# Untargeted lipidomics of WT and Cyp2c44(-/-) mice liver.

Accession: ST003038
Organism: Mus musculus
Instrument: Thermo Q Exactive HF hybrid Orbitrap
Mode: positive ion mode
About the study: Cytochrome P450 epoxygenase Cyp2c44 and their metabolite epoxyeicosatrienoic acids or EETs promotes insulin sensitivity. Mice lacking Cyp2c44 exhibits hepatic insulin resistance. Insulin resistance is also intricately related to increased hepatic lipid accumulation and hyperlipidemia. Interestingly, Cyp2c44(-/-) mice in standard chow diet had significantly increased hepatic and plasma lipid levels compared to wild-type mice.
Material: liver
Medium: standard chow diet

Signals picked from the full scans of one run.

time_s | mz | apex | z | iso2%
625 | 287.2730 | 1.0e6 | - | -
625 | 313.3213 | 9.0e5 | - | -
625 | 642.6193 | 7.1e6 | 1 | -
625 | 1276.1894 | 2.2e6 | 1 | -
625 | 663.4546 | 2.0e6 | 1 | -
625 | 850.8254 | 1.8e6 | - | -
625 | 461.3621 | 1.5e6 | 1 | -
625 | 433.3309 | 1.3e6 | - | -
626 | 946.8801 | 5.8e6 | 1 | -
626 | 419.3153 | 2.7e6 | 1 | -
626 | 972.8957 | 2.5e6 | 1 | -
626 | 942.8860 | 2.3e6 | 1 | -
626 | 832.8136 | 1.5e6 | 1 | -
626 | 338.3417 | 1.3e6 | - | -
626 | 391.2841 | 1.2e6 | - | -
626 | 858.8297 | 1.1e6 | - | -
626 | 1011.9143 | 8.8e5 | - | -
627 | 920.8658 | 8.0e6 | 1 | 23
627 | 916.8710 | 7.7e6 | 1 | -
627 | 806.7979 | 2.9e6 | 1 | -
627 | 383.3669 | 2.6e6 | - | -
627 | 1127.0615 | 2.4e6 | 1 | -
627 | 1307.2320 | 2.3e6 | 1 | 49
627 | 1283.2273 | 1.0e6 | - | -
628 | 894.8497 | 2.2e6 | 1 | 23
628 | 1012.9269 | 1.8e6 | 1 | -
628 | 591.5713 | 1.5e6 | - | -
628 | 1098.9425 | 1.0e6 | - | -
629 | 565.5558 | 1.7e6 | - | -
631 | 908.8661 | 7.1e6 | 1 | 21
633 | 944.9015 | 3.9e6 | 1 | -
633 | 974.9116 | 1.8e6 | 1 | -
633 | 878.8569 | 1.4e6 | 1 | -
633 | 1349.2763 | 9.9e5 | - | -
633 | 1323.2634 | 4.0e6 | 1 | -
633 | 948.8954 | 1.7e6 | 1 | -
633 | 860.8456 | 1.3e6 | - | -
633 | 852.8408 | 1.1e6 | - | -
635 | 1090.9527 | 2.7e6 | 1 | -
635 | 1014.9431 | 1.9e6 | 1 | -
635 | 834.8294 | 1.6e6 | 1 | -
636 | 988.9278 | 6.7e6 | 1 | 26
636 | 1064.9383 | 4.5e6 | - | -
636 | 1038.9225 | 1.5e6 | 1 | -
637 | 866.8562 | 7.1e6 | 1 | -
637 | 962.9122 | 6.1e6 | 1 | 24
637 | 920.7724 | 3.4e6 | 1 | -
637 | 870.7566 | 1.8e6 | 1 | -
637 | 542.4641 | 1.8e6 | - | -
637 | 894.7566 | 1.2e6 | 1 | -
639 | 1052.9386 | 1.5e6 | 1 | -
639 | 946.7866 | 1.2e6 | 1 | -
639 | 972.9331 | 9.7e5 | 1 | -
640 | 946.9174 | 3.4e6 | 1 | -
641 | 1092.9675 | 4.8e6 | 1 | -
642 | 920.9026 | 3.8e6 | 1 | 23
642 | 793.6872 | 2.9e6 | 1 | 19
642 | 354.2851 | 1.4e6 | - | -
643 | 1049.9278 | 5.4e6 | 1 | 35
643 | 895.8906 | 1.3e6 | - | -
643 | 1108.9965 | 8.7e5 | 1 | -
645 | 898.7870 | 3.8e6 | 1 | -
645 | 922.7866 | 3.2e6 | 1 | -
645 | 896.7718 | 3.0e6 | 1 | -
645 | 1080.9679 | 2.4e6 | 1 | 36
646 | 872.7723 | 8.1e6 | 1 | -
646 | 662.5729 | 1.6e6 | - | -
646 | 948.8013 | 1.0e6 | 1 | -
648 | 948.9324 | 1.2e6 | 1 | -
655 | 1399.3104 | 3.1e6 | 1 | 65
656 | 1092.9679 | 2.5e6 | 1 | -
663 | 768.5555 | 3.0e6 | - | -
663 | 610.5415 | 3.0e6 | - | -
664 | 1094.9837 | 5.0e6 | 1 | 35
664 | 638.5728 | 1.3e6 | - | -
665 | 782.5712 | 6.8e6 | 1 | -
665 | 764.5241 | 4.3e6 | 1 | -
665 | 792.5552 | 2.9e6 | 1 | 17
665 | 835.6059 | 2.0e6 | 1 | -
665 | 734.5709 | 1.1e6 | 1 | -
665 | 740.5241 | 9.3e5 | 1 | -
667 | 786.6024 | 6.2e6 | 1 | 22
667 | 807.5745 | 4.0e6 | - | -
669 | 760.5856 | 6.3e6 | 1 | 14
669 | 759.5746 | 6.0e6 | - | -
669 | 810.6024 | 5.3e6 | 1 | 23
669 | 214.0895 | 4.2e6 | 1 | -
669 | 834.6024 | 3.6e6 | - | -
669 | 904.5930 | 1.4e6 | - | -
669 | 790.5387 | 1.2e6 | - | -
669 | 832.5864 | 9.4e5 | - | -
670 | 806.5712 | 7.6e6 | - | -
670 | 336.2017 | 2.3e6 | - | -
670 | 808.5829 | 2.3e6 | - | -
670 | 636.5571 | 2.1e6 | 1 | -
670 | 634.5416 | 1.9e6 | 1 | -
670 | 769.5589 | 1.4e6 | - | -
670 | 612.5571 | 1.3e6 | - | -
670 | 611.5450 | 1.2e6 | - | -
670 | 785.5898 | 1.1e6 | - | -
670 | 374.2171 | 9.9e5 | - | -
670 | 744.5560 | 9.0e5 | - | -
671 | 383.3305 | 1.0e6 | - | -
672 | 418.2432 | 1.0e6 | - | -
677 | 364.2330 | 9.8e5 | - | -
686 | 380.2279 | 1.5e6 | - | -
692 | 320.2068 | 1.3e6 | - | -
693 | 292.1754 | 9.4e5 | - | -
694 | 306.1911 | 1.3e6 | - | -
697 | 248.1493 | 1.0e6 | - | -
705 | 297.2425 | 1.2e6 | - | -
709 | 438.2920 | 1.9e6 | - | -
717 | 238.0864 | 1.6e6 | - | -
718 | 403.4256 | 1.4e6 | 1 | -
721 | 334.1861 | 3.8e6 | - | -
721 | 290.1598 | 2.3e6 | - | -
721 | 392.2278 | 1.9e6 | - | -
721 | 322.1861 | 1.7e6 | - | -
721 | 278.1599 | 1.3e6 | - | -
721 | 436.2538 | 1.2e6 | - | -
723 | 376.2330 | 1.7e6 | 1 | -
723 | 348.2016 | 1.5e6 | - | -
723 | 420.2589 | 1.2e6 | - | -
723 | 316.1755 | 1.1e6 | - | -
724 | 362.2173 | 3.3e6 | - | -
725 | 378.2121 | 4.1e6 | - | -
725 | 318.1912 | 3.5e6 | - | -
726 | 304.1755 | 2.0e6 | 1 | -
729 | 357.1311 | 8.7e5 | - | -
730 | 355.1156 | 9.9e5 | - | -
730 | 343.1155 | 9.7e5 | - | -
730 | 399.1416 | 9.0e5 | - | -
730 | 401.1572 | 8.8e5 | - | -
731 | 362.9265 | 1.4e6 | - | -
731 | 430.9137 | 1.2e6 | - | -
733 | 469.4839 | 7.7e6 | 1 | -
733 | 465.4526 | 6.6e6 | 1 | -
733 | 467.4683 | 5.8e6 | 1 | -
733 | 226.9516 | 4.3e6 | - | -
733 | 273.2287 | 3.8e6 | - | -
733 | 279.2546 | 3.0e6 | - | -
733 | 259.2495 | 2.9e6 | - | -
733 | 513.4524 | 2.4e6 | 1 | -
733 | 489.4525 | 1.8e6 | - | -
733 | 242.9257 | 1.3e6 | - | -
733 | 439.4370 | 1.3e6 | - | -
733 | 294.9392 | 1.1e6 | - | -
734 | 261.2287 | 9.5e6 | 1 | -
736 | 836.5458 | 9.3e5 | 1 | 19
763 | 213.2072 | 1.3e6 | 1 | -
830 | 378.2120 | 3.1e6 | - | -
831 | 420.2588 | 9.7e5 | - | -
855 | 418.2430 | 8.8e5 | - | -
